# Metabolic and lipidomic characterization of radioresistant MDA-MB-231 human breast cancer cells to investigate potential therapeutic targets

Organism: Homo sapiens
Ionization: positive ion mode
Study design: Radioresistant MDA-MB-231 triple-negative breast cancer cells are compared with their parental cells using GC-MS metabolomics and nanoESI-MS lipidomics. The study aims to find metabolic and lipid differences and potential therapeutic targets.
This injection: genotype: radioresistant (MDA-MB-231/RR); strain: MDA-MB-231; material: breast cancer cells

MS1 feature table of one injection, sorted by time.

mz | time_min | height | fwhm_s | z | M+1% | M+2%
721.6 | 1.38 | 3.3e4 | 2 | - | - | -
599.1 | 1.38 | 2.5e4 | 5 | - | - | -
623.6 | 1.38 | 2.3e4 | 2 | - | - | -
598.2 | 1.38 | 2.3e4 | 1 | - | - | -
611.6 | 1.38 | 2.9e4 | 3 | - | - | -
810.5 | 1.38 | 2.6e4 | 7 | - | - | -
706.4 | 1.38 | 2.2e4 | 2 | - | - | -
1043.8 | 1.38 | 2.1e4 | 4 | - | - | -
614.9 | 1.38 | 3.1e4 | 5 | - | - | -
719.5 | 1.38 | 2.5e4 | 4 | - | - | -
470.2 | 1.38 | 2.2e4 | 1 | - | - | -
797.3 | 1.38 | 2.0e4 | 2 | - | - | -
784.6 | 1.39 | 3.5e4 | 7 | - | - | -
774.5 | 1.39 | 3.3e4 | 1 | - | - | -
718.4 | 1.39 | 2.6e4 | 4 | - | - | -
746.6 | 1.39 | 2.6e4 | 6 | - | - | -
614.1 | 1.39 | 2.6e4 | 3 | - | - | -
1169.4 | 1.39 | 2.2e4 | 9 | - | - | -
676.2 | 1.39 | 2.2e4 | 10 | - | - | -
744.4 | 1.39 | 2.1e4 | 5 | - | - | -
986.6 | 1.39 | 2.0e4 | 1 | - | - | -
614.5 | 1.39 | 2.3e4 | 3 | - | - | -
827.7 | 1.39 | 2.0e4 | 2 | - | - | -
818.1 | 1.39 | 4.2e4 | 2 | - | - | -
578.5 | 1.39 | 3.5e4 | 1 | - | - | -
895.5 | 1.39 | 3.4e4 | 5 | - | - | -
806.1 | 1.39 | 2.5e4 | 11 | - | - | -
1033.5 | 1.39 | 3.0e4 | 3 | - | - | -
812.3 | 1.39 | 2.3e4 | 22 | - | - | -
773.8 | 1.39 | 2.0e4 | 4 | - | - | -
639.6 | 1.39 | 2.0e4 | 5 | - | - | -
732.1 | 1.39 | 2.0e4 | 1 | - | - | -
986.4 | 1.39 | 2.7e4 | 6 | - | - | -
985.4 | 1.39 | 2.6e4 | 3 | - | - | -
821.8 | 1.39 | 2.4e4 | 6 | - | - | -
642.7 | 1.39 | 2.1e4 | 1 | - | - | -
565.1 | 1.39 | 2.1e4 | 6 | - | - | -
733.6 | 1.40 | 4.0e4 | 6 | - | - | -
586.1 | 1.40 | 3.1e4 | 12 | - | - | -
687.3 | 1.40 | 2.7e4 | 5 | - | - | -
762.4 | 1.40 | 2.5e4 | 2 | - | - | -
810.9 | 1.40 | 2.2e4 | 1 | - | - | -
532.1 | 1.40 | 3.7e4 | 10 | 1 | 50 | -
1168.4 | 1.40 | 3.5e4 | 1 | - | - | -
790.3 | 1.40 | 2.9e4 | 3 | - | - | -
719.3 | 1.40 | 2.5e4 | 2 | - | - | -
834.5 | 1.40 | 2.3e4 | 2 | - | - | -
776.7 | 1.40 | 2.1e4 | 2 | - | - | -
810.2 | 1.40 | 2.1e4 | 1 | - | - | -
484.7 | 1.40 | 2.1e4 | 2 | - | - | -
607.4 | 1.40 | 3.6e4 | 5 | - | - | -
1037.1 | 1.40 | 2.9e4 | 5 | 1 | 74 | -
812.6 | 1.40 | 2.4e4 | 4 | - | - | -
616.9 | 1.40 | 2.1e4 | 9 | - | - | -
776.2 | 1.40 | 2.0e4 | 2 | - | - | -
702.4 | 1.40 | 2.0e4 | 3 | - | - | -
842.9 | 1.40 | 2.0e4 | 8 | - | - | -
790.0 | 1.40 | 3.2e4 | 3 | 1 | 74 | -
834.1 | 1.40 | 2.4e4 | 4 | - | - | -
748.2 | 1.40 | 2.0e4 | 5 | - | - | -
609.9 | 1.40 | 4.2e4 | 7 | - | - | -
820.8 | 1.40 | 3.2e4 | 8 | 1 | 54 | -
805.6 | 1.40 | 2.6e4 | 3 | - | - | -
813.8 | 1.40 | 2.4e4 | 12 | - | - | -
623.5 | 1.40 | 2.3e4 | 3 | - | - | -
795.5 | 1.40 | 2.3e4 | 6 | - | - | -
679.7 | 1.40 | 2.2e4 | 1 | - | - | -
586.4 | 1.40 | 2.2e4 | 3 | - | - | -
671.6 | 1.40 | 2.2e4 | 4 | - | - | -
1039.3 | 1.40 | 2.1e4 | 7 | - | - | -
815.1 | 1.41 | 4.2e4 | 9 | - | - | -
820.4 | 1.41 | 3.6e4 | 4 | - | - | -
816.7 | 1.41 | 3.3e4 | 2 | - | - | -
591.0 | 1.41 | 2.6e4 | 10 | - | - | -
532.6 | 1.41 | 2.5e4 | 1 | - | - | -
814.0 | 1.41 | 2.2e4 | 3 | - | - | -
808.8 | 1.41 | 2.0e4 | 1 | - | - | -
1041.7 | 1.41 | 2.0e4 | 2 | - | - | -
592.1 | 1.41 | 3.7e4 | 4 | - | - | -
785.4 | 1.41 | 2.9e4 | 1 | - | - | -
623.3 | 1.41 | 2.6e4 | 12 | - | - | -
792.0 | 1.41 | 2.6e4 | 2 | - | - | -
630.9 | 1.41 | 2.2e4 | 3 | - | - | -
829.4 | 1.41 | 2.2e4 | 2 | - | - | -
504.5 | 1.41 | 2.2e4 | 10 | - | - | -
620.3 | 1.41 | 2.0e4 | 1 | - | - | -
825.9 | 1.41 | 3.1e4 | 3 | - | - | -
768.1 | 1.41 | 2.4e4 | 6 | - | - | -
616.2 | 1.41 | 2.1e4 | 8 | - | - | -
778.6 | 1.41 | 2.0e4 | 1 | - | - | -
563.1 | 1.41 | 4.1e4 | 7 | 1 | 57 | -
817.0 | 1.41 | 4.0e4 | 10 | - | - | -
746.5 | 1.41 | 2.9e4 | 4 | 1 | 51 | -
563.6 | 1.41 | 2.5e4 | 2 | - | - | -
842.6 | 1.41 | 2.4e4 | 4 | - | - | -
1034.8 | 1.41 | 2.3e4 | 6 | - | - | -
704.7 | 1.41 | 2.3e4 | 8 | - | - | -
627.9 | 1.41 | 2.2e4 | 10 | - | - | -
598.7 | 1.41 | 2.1e4 | 1 | - | - | -
576.2 | 1.41 | 3.3e4 | 5 | - | - | -
897.0 | 1.41 | 2.1e4 | 2 | - | - | -
608.1 | 1.42 | 3.2e4 | 3 | - | - | -
825.2 | 1.42 | 2.4e4 | 11 | - | - | -
622.6 | 1.42 | 2.4e4 | 4 | - | - | -
797.7 | 1.42 | 2.2e4 | 7 | - | - | -
718.3 | 1.42 | 2.0e4 | 4 | - | - | -
817.9 | 1.42 | 4.2e4 | 6 | - | - | -
594.1 | 1.42 | 3.9e4 | 6 | - | - | -
799.5 | 1.42 | 3.4e4 | 11 | - | - | -
625.0 | 1.42 | 3.2e4 | 7 | - | - | -
734.5 | 1.42 | 3.0e4 | 7 | - | - | -
814.5 | 1.42 | 2.6e4 | 5 | - | - | -
833.2 | 1.42 | 2.6e4 | 5 | - | - | -
896.4 | 1.42 | 2.6e4 | 2 | - | - | -
641.2 | 1.42 | 2.5e4 | 7 | - | - | -
823.6 | 1.42 | 2.4e4 | 4 | - | - | -
780.2 | 1.42 | 2.3e4 | 1 | - | - | -
766.4 | 1.42 | 2.3e4 | 3 | - | - | -
784.8 | 1.42 | 3.9e4 | 15 | - | - | -
611.3 | 1.42 | 3.8e4 | 1 | - | - | -
593.1 | 1.42 | 3.7e4 | 4 | - | - | -
1036.1 | 1.42 | 3.2e4 | 3 | - | - | -
782.6 | 1.42 | 2.9e4 | 10 | - | - | -
825.6 | 1.42 | 2.6e4 | 5 | - | - | -
792.7 | 1.42 | 2.5e4 | 1 | - | - | -
827.3 | 1.42 | 2.0e4 | 3 | - | - | -
777.2 | 1.42 | 2.0e4 | 2 | - | - | -
759.8 | 1.42 | 4.0e4 | 1 | - | - | -
1036.5 | 1.42 | 3.2e4 | 7 | 1 | 72 | -
613.5 | 1.43 | 2.1e4 | 6 | - | - | -
706.5 | 1.43 | 2.1e4 | 6 | - | - | -
1035.1 | 1.43 | 2.9e4 | 9 | - | - | -
789.5 | 1.43 | 3.9e4 | 11 | - | - | -
895.7 | 1.43 | 3.5e4 | 3 | - | - | -
774.8 | 1.43 | 3.4e4 | 9 | - | - | -
985.4 | 1.43 | 2.9e4 | 4 | - | - | -
776.8 | 1.43 | 2.7e4 | 18 | - | - | -
894.8 | 1.43 | 2.3e4 | 2 | - | - | -
811.6 | 1.43 | 2.1e4 | 6 | - | - | -
677.1 | 1.43 | 2.0e4 | 6 | - | - | -
576.7 | 1.43 | 3.8e4 | 18 | - | - | -
532.2 | 1.43 | 3.7e4 | 7 | - | - | -
611.9 | 1.43 | 3.4e4 | 6 | - | - | -
809.3 | 1.43 | 2.9e4 | 8 | - | - | -
684.4 | 1.43 | 2.1e4 | 1 | - | - | -
909.5 | 1.43 | 2.1e4 | 1 | - | - | -
816.0 | 1.43 | 3.1e4 | 4 | - | - | -
625.0 | 1.43 | 2.8e4 | 9 | - | - | -
986.0 | 1.43 | 2.5e4 | 2 | - | - | -
792.1 | 1.43 | 2.5e4 | 2 | - | - | -
583.0 | 1.43 | 2.5e4 | 10 | - | - | -
792.4 | 1.43 | 2.4e4 | 9 | - | - | -
748.5 | 1.43 | 2.3e4 | 2 | - | - | -
772.9 | 1.43 | 2.0e4 | 4 | - | - | -
810.4 | 1.44 | 2.6e4 | 6 | - | - | -
641.0 | 1.44 | 2.5e4 | 19 | - | - | -
576.5 | 1.44 | 3.4e4 | 16 | - | - | -
776.2 | 1.44 | 2.9e4 | 8 | - | - | -
685.1 | 1.44 | 2.6e4 | 4 | - | - | -
677.4 | 1.44 | 2.3e4 | 1 | - | - | -
984.7 | 1.44 | 2.1e4 | 7 | - | - | -
782.8 | 1.44 | 2.1e4 | 5 | - | - | -
762.6 | 1.44 | 3.6e4 | 6 | 1 | 45 | -
1035.7 | 1.44 | 3.2e4 | 4 | - | - | -
849.8 | 1.44 | 2.2e4 | 2 | 1 | 69 | -
590.5 | 1.44 | 2.1e4 | 3 | - | - | -
822.2 | 1.44 | 2.1e4 | 1 | - | - | -
829.1 | 1.44 | 2.1e4 | 5 | - | - | -
629.0 | 1.44 | 2.0e4 | 9 | 1 | 64 | -
796.3 | 1.44 | 2.5e4 | 10 | - | - | -
807.2 | 1.44 | 2.1e4 | 2 | - | - | -
744.4 | 1.44 | 2.0e4 | 3 | - | - | -
607.7 | 1.44 | 2.9e4 | 6 | - | - | -
484.9 | 1.44 | 2.4e4 | 4 | - | - | -
606.7 | 1.44 | 2.4e4 | 3 | - | - | -
811.2 | 1.44 | 2.3e4 | 5 | - | - | -
615.4 | 1.44 | 2.2e4 | 2 | - | - | -
747.6 | 1.44 | 2.0e4 | 4 | - | - | -
612.9 | 1.45 | 3.0e4 | 14 | - | - | -
806.2 | 1.45 | 2.5e4 | 13 | - | - | -
719.1 | 1.45 | 2.5e4 | 1 | - | - | -
676.3 | 1.45 | 2.4e4 | 1 | - | - | -
795.5 | 1.45 | 2.3e4 | 4 | - | - | -
1038.1 | 1.45 | 2.1e4 | 4 | - | - | -
671.2 | 1.45 | 2.0e4 | 3 | 1 | 69 | -
896.0 | 1.45 | 3.4e4 | 9 | - | - | -
759.3 | 1.45 | 3.4e4 | 8 | - | - | -
732.9 | 1.45 | 3.2e4 | 1 | - | - | -
641.3 | 1.45 | 2.9e4 | 3 | - | - | -
808.9 | 1.45 | 2.3e4 | 25 | - | - | -
834.3 | 1.45 | 2.2e4 | 2 | - | - | -
704.7 | 1.45 | 2.0e4 | 6 | - | - | -
508.7 | 1.45 | 2.8e4 | 8 | - | - | -
821.3 | 1.45 | 2.6e4 | 3 | - | - | -
1037.5 | 1.45 | 2.4e4 | 3 | - | - | -
586.8 | 1.45 | 2.1e4 | 4 | - | - | -
671.1 | 1.45 | 2.1e4 | 5 | - | - | -
780.5 | 1.45 | 2.0e4 | 5 | - | - | -
758.0 | 1.45 | 3.2e4 | 3 | - | - | -
776.7 | 1.45 | 2.6e4 | 16 | - | - | -
625.8 | 1.45 | 2.6e4 | 3 | - | - | -
828.0 | 1.45 | 2.2e4 | 5 | - | - | -
632.8 | 1.45 | 2.0e4 | 4 | - | - | -
597.1 | 1.45 | 2.0e4 | 8 | - | - | -
623.9 | 1.45 | 2.7e4 | 5 | - | - | -
783.8 | 1.45 | 2.4e4 | 6 | - | - | -
687.3 | 1.45 | 2.3e4 | 7 | - | - | -
1038.9 | 1.45 | 2.0e4 | 9 | - | - | -
816.5 | 1.46 | 4.1e4 | 10 | - | - | -
612.0 | 1.46 | 3.3e4 | 12 | - | - | -
830.1 | 1.46 | 2.8e4 | 1 | 1 | 78 | -
798.5 | 1.46 | 2.7e4 | 7 | - | - | -
985.1 | 1.46 | 2.6e4 | 3 | - | - | -
829.2 | 1.46 | 2.2e4 | 7 | - | - | -
824.5 | 1.46 | 2.1e4 | 15 | - | - | -
577.1 | 1.46 | 3.3e4 | 17 | - | - | -
750.4 | 1.46 | 2.1e4 | 2 | - | - | -
676.0 | 1.46 | 2.0e4 | 4 | - | - | -
817.4 | 1.46 | 3.4e4 | 3 | - | - | -
762.4 | 1.46 | 3.1e4 | 2 | - | - | -
591.7 | 1.46 | 2.7e4 | 7 | - | - | -
685.1 | 1.46 | 2.5e4 | 3 | - | - | -
622.5 | 1.46 | 2.5e4 | 5 | - | - | -
563.5 | 1.46 | 2.4e4 | 2 | - | - | -
808.5 | 1.46 | 2.3e4 | 10 | - | - | -
531.7 | 1.46 | 2.0e4 | 2 | - | - | -
733.4 | 1.46 | 3.4e4 | 2 | 1 | 57 | -
815.5 | 1.46 | 3.4e4 | 3 | - | - | -
784.3 | 1.46 | 3.3e4 | 1 | - | - | -
832.7 | 1.46 | 3.2e4 | 17 | - | - | -
790.5 | 1.46 | 2.4e4 | 5 | - | - | -
522.4 | 1.46 | 2.4e4 | 4 | - | - | -
834.8 | 1.46 | 2.4e4 | 10 | 1 | 79 | -
638.9 | 1.46 | 2.3e4 | 9 | - | - | -
707.8 | 1.46 | 2.2e4 | 5 | - | - | -
732.0 | 1.46 | 2.2e4 | 2 | - | - | -
1015.4 | 1.46 | 2.1e4 | 8 | - | - | -
600.8 | 1.46 | 2.1e4 | 2 | - | - | -
784.7 | 1.46 | 3.6e4 | 11 | - | - | -
833.4 | 1.46 | 2.9e4 | 4 | - | - | -
676.9 | 1.46 | 2.7e4 | 6 | - | - | -
791.2 | 1.46 | 2.3e4 | 5 | 1 | 62 | -
764.2 | 1.46 | 2.2e4 | 3 | - | - | -
606.3 | 1.46 | 2.2e4 | 3 | - | - | -
687.0 | 1.46 | 2.1e4 | 4 | - | - | -
719.4 | 1.46 | 2.1e4 | 2 | - | - | -
704.8 | 1.46 | 2.0e4 | 2 | - | - | -
814.8 | 1.47 | 3.4e4 | 17 | - | - | -
832.9 | 1.47 | 3.3e4 | 6 | - | - | -
797.2 | 1.47 | 3.2e4 | 3 | - | - | -
614.2 | 1.47 | 2.4e4 | 6 | - | - | -
791.2 | 1.47 | 2.3e4 | 14 | - | - | -
1041.4 | 1.47 | 2.1e4 | 3 | 1 | 78 | -
598.9 | 1.47 | 2.1e4 | 7 | - | - | -
834.1 | 1.47 | 3.0e4 | 6 | - | - | -
1033.7 | 1.47 | 2.5e4 | 3 | - | - | -
703.4 | 1.47 | 2.9e4 | 14 | - | - | -
1168.5 | 1.47 | 2.6e4 | 1 | - | - | -
1039.5 | 1.47 | 2.5e4 | 1 | - | - | -
831.9 | 1.47 | 2.8e4 | 6 | - | - | -
844.2 | 1.47 | 2.0e4 | 9 | - | - | -
1009.3 | 1.47 | 4.2e4 | 11 | - | - | -
895.6 | 1.47 | 3.9e4 | 4 | - | - | -
622.8 | 1.47 | 2.8e4 | 2 | - | - | -
744.3 | 1.47 | 2.3e4 | 2 | 1 | 59 | -
577.8 | 1.48 | 3.4e4 | 3 | - | - | -
508.7 | 1.48 | 3.2e4 | 7 | - | - | -
615.0 | 1.48 | 2.9e4 | 12 | - | - | -
809.5 | 1.48 | 2.5e4 | 8 | - | - | -
835.1 | 1.48 | 2.5e4 | 9 | - | - | -
733.6 | 1.48 | 3.3e4 | 7 | - | - | -
706.4 | 1.48 | 2.5e4 | 5 | 1 | 65 | -
896.2 | 1.48 | 3.5e4 | 7 | 1 | 51 | -
833.1 | 1.48 | 2.9e4 | 12 | - | - | -
564.1 | 1.48 | 2.3e4 | 10 | - | - | -
686.2 | 1.48 | 2.2e4 | 1 | - | - | -
806.3 | 1.48 | 2.2e4 | 8 | - | - | -
626.8 | 1.48 | 3.1e4 | 7 | - | - | -
746.5 | 1.48 | 2.6e4 | 6 | - | - | -
612.4 | 1.48 | 2.5e4 | 6 | - | - | -
778.3 | 1.48 | 2.3e4 | 4 | - | - | -
640.1 | 1.48 | 2.2e4 | 7 | - | - | -
734.9 | 1.48 | 2.1e4 | 2 | - | - | -
812.8 | 1.48 | 2.0e4 | 1 | - | - | -
895.0 | 1.48 | 2.9e4 | 5 | - | - | -
822.6 | 1.48 | 2.7e4 | 24 | - | - | -
590.8 | 1.48 | 2.6e4 | 13 | - | - | -
627.7 | 1.48 | 2.6e4 | 2 | - | - | -
644.6 | 1.48 | 2.2e4 | 4 | - | - | -
776.5 | 1.49 | 2.7e4 | 3 | 1 | 53 | -
624.5 | 1.49 | 2.1e4 | 1 | - | - | -
763.5 | 1.49 | 2.0e4 | 3 | - | - | -
1069.9 | 1.49 | 2.0e4 | 2 | - | - | -
799.4 | 1.49 | 3.8e4 | 12 | - | - | -
822.1 | 1.49 | 3.1e4 | 3 | - | - | -
733.5 | 1.49 | 2.9e4 | 4 | - | - | -
777.3 | 1.49 | 2.3e4 | 7 | - | - | -
522.4 | 1.49 | 2.1e4 | 6 | - | - | -
895.3 | 1.49 | 3.4e4 | 5 | - | - | -
624.2 | 1.49 | 2.8e4 | 15 | - | - | -
591.8 | 1.49 | 2.4e4 | 7 | - | - | -
598.5 | 1.49 | 2.4e4 | 5 | - | - | -
843.4 | 1.49 | 2.3e4 | 3 | - | - | -
1169.3 | 1.49 | 2.2e4 | 10 | - | - | -
763.9 | 1.49 | 2.1e4 | 2 | - | - | -
596.8 | 1.49 | 2.1e4 | 14 | - | - | -
748.8 | 1.49 | 2.1e4 | 2 | 1 | 69 | -
580.9 | 1.49 | 2.0e4 | 3 | - | - | -
786.1 | 1.49 | 4.0e4 | 1 | - | - | -
762.2 | 1.49 | 3.3e4 | 9 | - | - | -
810.5 | 1.49 | 2.9e4 | 9 | - | - | -
684.0 | 1.49 | 2.7e4 | 5 | - | - | -
627.3 | 1.49 | 2.5e4 | 1 | - | - | -
897.0 | 1.49 | 2.0e4 | 4 | - | - | -
747.5 | 1.49 | 2.0e4 | 11 | - | - | -
564.3 | 1.50 | 2.3e4 | 11 | - | - | -
584.4 | 1.50 | 2.3e4 | 6 | - | - | -
772.5 | 1.50 | 2.0e4 | 7 | - | - | -
705.3 | 1.50 | 2.0e4 | 8 | - | - | -
576.2 | 1.50 | 3.4e4 | 6 | - | - | -
985.4 | 1.50 | 3.0e4 | 4 | - | - | -
810.1 | 1.50 | 2.4e4 | 1 | - | - | -
795.0 | 1.50 | 2.0e4 | 2 | - | - | -
583.2 | 1.50 | 2.0e4 | 10 | - | - | -
762.3 | 1.50 | 3.3e4 | 1 | - | - | -
832.4 | 1.50 | 3.1e4 | 10 | - | - | -
612.0 | 1.50 | 3.0e4 | 4 | - | - | -
1033.3 | 1.50 | 2.2e4 | 2 | 1 | 87 | -
1015.0 | 1.50 | 2.0e4 | 2 | - | - | -
832.0 | 1.50 | 2.7e4 | 2 | - | - | -
580.7 | 1.50 | 2.6e4 | 10 | 1 | 55 | -
702.1 | 1.50 | 2.3e4 | 9 | - | - | -
826.5 | 1.50 | 2.3e4 | 5 | - | - | -
575.2 | 1.50 | 2.2e4 | 4 | - | - | -
1038.0 | 1.50 | 2.1e4 | 1 | - | - | -
1035.8 | 1.50 | 3.2e4 | 3 | - | - | -
797.3 | 1.50 | 2.8e4 | 6 | - | - | -
606.5 | 1.50 | 2.6e4 | 1 | - | - | -
986.3 | 1.50 | 2.2e4 | 9 | - | - | -
795.3 | 1.50 | 2.1e4 | 2 | - | - | -
777.3 | 1.50 | 2.0e4 | 1 | - | - | -
817.9 | 1.51 | 3.9e4 | 7 | - | - | -
746.6 | 1.51 | 2.9e4 | 1 | - | - | -
593.5 | 1.51 | 2.9e4 | 4 | - | - | -
843.0 | 1.51 | 2.2e4 | 4 | - | - | -
719.6 | 1.51 | 2.1e4 | 1 | - | - | -
776.5 | 1.51 | 2.0e4 | 1 | - | - | -
799.8 | 1.51 | 3.1e4 | 3 | - | - | -
822.8 | 1.51 | 2.5e4 | 7 | - | - | -
590.5 | 1.51 | 2.4e4 | 1 | - | - | -
706.5 | 1.51 | 2.1e4 | 4 | 1 | 67 | -
643.1 | 1.51 | 2.1e4 | 5 | - | - | -
678.0 | 1.51 | 2.0e4 | 3 | - | - | -
798.0 | 1.51 | 2.7e4 | 6 | - | - | -
784.3 | 1.51 | 2.4e4 | 1 | - | - | -
565.2 | 1.51 | 2.2e4 | 3 | - | - | -
522.9 | 1.51 | 2.1e4 | 6 | - | - | -
532.5 | 1.51 | 2.0e4 | 1 | - | - | -
1069.1 | 1.51 | 2.3e4 | 3 | - | - | -
718.6 | 1.51 | 2.2e4 | 5 | - | - | -
748.2 | 1.51 | 2.2e4 | 4 | - | - | -
829.3 | 1.51 | 2.2e4 | 1 | - | - | -
599.0 | 1.51 | 2.1e4 | 5 | - | - | -
578.9 | 1.51 | 4.2e4 | 9 | - | - | -
804.7 | 1.51 | 4.0e4 | 5 | - | - | -
608.2 | 1.51 | 3.6e4 | 7 | - | - | -
768.4 | 1.51 | 3.1e4 | 7 | - | - | -
832.6 | 1.51 | 3.1e4 | 11 | - | - | -
687.6 | 1.51 | 2.7e4 | 5 | 1 | 70 | -
774.3 | 1.51 | 2.5e4 | 6 | - | - | -
625.7 | 1.51 | 2.2e4 | 8 | - | - | -
641.8 | 1.51 | 2.2e4 | 7 | - | - | -
582.8 | 1.51 | 2.1e4 | 2 | - | - | -
735.6 | 1.51 | 2.0e4 | 2 | - | - | -
1010.0 | 1.52 | 3.7e4 | 4 | - | - | -
732.7 | 1.52 | 3.7e4 | 1 | - | - | -
762.5 | 1.52 | 3.5e4 | 7 | - | - | -
775.5 | 1.52 | 3.3e4 | 4 | - | - | -
622.4 | 1.52 | 2.5e4 | 4 | - | - | -
688.1 | 1.52 | 2.1e4 | 6 | - | - | -
817.1 | 1.52 | 3.6e4 | 4 | - | - | -
1036.0 | 1.52 | 3.2e4 | 2 | - | - | -
844.7 | 1.52 | 2.5e4 | 4 | - | - | -
564.8 | 1.52 | 2.3e4 | 3 | - | - | -
813.1 | 1.52 | 2.1e4 | 8 | - | - | -
814.0 | 1.52 | 2.0e4 | 3 | - | - | -
720.2 | 1.52 | 3.5e4 | 1 | 1 | 69 | -
774.8 | 1.52 | 3.4e4 | 16 | - | - | -
1037.3 | 1.52 | 3.3e4 | 3 | - | - | -
562.9 | 1.52 | 3.0e4 | 2 | - | - | -
687.7 | 1.52 | 2.2e4 | 18 | - | - | -
579.2 | 1.52 | 3.2e4 | 5 | - | - | -
704.4 | 1.52 | 2.8e4 | 7 | - | - | -
986.4 | 1.52 | 2.8e4 | 5 | 1 | 68 | -
795.8 | 1.52 | 2.7e4 | 2 | - | - | -
627.7 | 1.52 | 2.1e4 | 4 | - | - | -
537.2 | 1.52 | 2.0e4 | 13 | - | - | -
595.4 | 1.52 | 3.9e4 | 3 | - | - | -
1036.7 | 1.52 | 3.4e4 | 6 | 1 | 60 | -
816.2 | 1.52 | 3.3e4 | 4 | - | - | -
